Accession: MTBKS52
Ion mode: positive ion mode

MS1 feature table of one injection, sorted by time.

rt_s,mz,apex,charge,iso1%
494,172.977,1.3e1,-,-
495,156.991,8.5e0,-,-
495,1708.233,6.1e0,-,-
495,187.976,5.2e0,-,-
495,139.990,3.5e1,-,-
495,140.994,1.8e1,-,-
495,100.006,8.1e0,-,-
496,156.969,1.5e1,-,-
496,193.179,7.1e0,-,-
496,138.969,5.1e0,-,-
496,110.020,4.6e1,-,-
497,100.511,2.6e1,-,-
497,154.997,4.4e1,-,-
497,1464.272,9.1e0,-,-
497,149.962,6.1e0,-,-
498,242.894,7.1e0,-,-
498,111.522,2.1e1,-,-
498,1464.025,1.4e1,-,-
499,258.892,2.1e1,-,-
500,111.985,2.7e1,-,-
500,140.990,1.3e1,-,-
501,109.019,4.1e0,-,-
501,146.975,5.1e0,-,-
502,130.969,9.9e1,-,-
502,186.963,7.6e1,-,-
502,159.963,1.8e1,-,-
502,124.959,6.1e0,-,-
502,141.961,8.8e1,-,-
502,115.962,3.0e1,-,-
502,167.984,6.1e0,-,-
502,115.107,3.0e0,-,-
503,1469.354,8.1e0,-,-
503,228.200,1.8e1,-,-
503,158.142,5.1e0,-,-
504,112.016,7.3e1,-,-
504,111.515,1.1e1,-,-
504,158.011,5.1e0,-,-
504,113.018,1.6e1,-,-
504,187.962,7.1e0,-,-
505,140.962,9.1e0,-,-
505,100.507,2.8e1,-,-
505,143.962,2.1e1,-,-
506,158.003,7.1e0,-,-
507,130.967,8.5e1,-,-
507,102.035,5.1e0,-,-
507,128.954,9.3e1,-,-
507,127.971,9.1e0,-,-
508,113.064,9.0e0,-,-
508,112.013,6.7e1,-,-
508,101.069,6.1e0,-,-
509,155.005,3.5e1,-,-
509,102.089,8.0e0,-,-
509,125.968,7.6e0,-,-
510,1023.237,4.1e0,-,-
511,182.983,2.7e1,-,-
511,156.975,1.7e1,-,-
511,171.998,2.2e1,-,-
512,199.998,1.3e1,-,-
512,1469.347,1.2e1,-,-
512,110.519,5.7e0,-,-
512,100.509,2.7e1,-,-
512,146.975,4.1e0,-,-
513,153.986,8.1e0,-,-
513,110.015,4.2e1,-,-
514,127.971,7.8e0,-,-
514,131.979,4.8e0,-,-
514,1028.649,5.1e0,-,-
515,169.970,2.5e1,-,-
515,111.521,2.3e1,-,-
515,124.947,5.1e0,-,-
515,325.188,4.5e0,-,-
516,139.990,4.4e1,-,-
516,111.981,3.1e1,-,-
516,100.504,2.1e1,-,-
516,140.999,1.4e1,-,-
516,172.976,1.3e1,-,-
516,102.025,7.1e0,-,-
516,156.008,6.1e0,-,-
516,282.923,5.1e0,-,-
517,115.960,2.1e1,-,-
517,141.964,1.1e2,-,-
517,260.885,6.4e0,-,-
517,180.982,3.0e0,-,-
518,156.980,2.5e1,-,-
518,126.964,2.1e1,-,-
518,140.964,9.1e0,-,-
518,102.506,4.1e0,-,-
518,1139.566,3.0e0,-,-
519,129.954,5.1e0,-,-
520,115.967,3.1e1,-,-
521,110.019,4.1e1,-,-
521,140.992,1.5e1,-,-
522,143.960,2.6e1,-,-
522,145.924,1.2e1,-,-
522,241.887,3.6e1,-,-
523,100.508,3.0e1,-,-
523,149.964,1.9e1,-,-
524,112.016,7.9e1,-,-
524,139.024,7.5e0,-,-
525,139.989,3.6e1,-,-
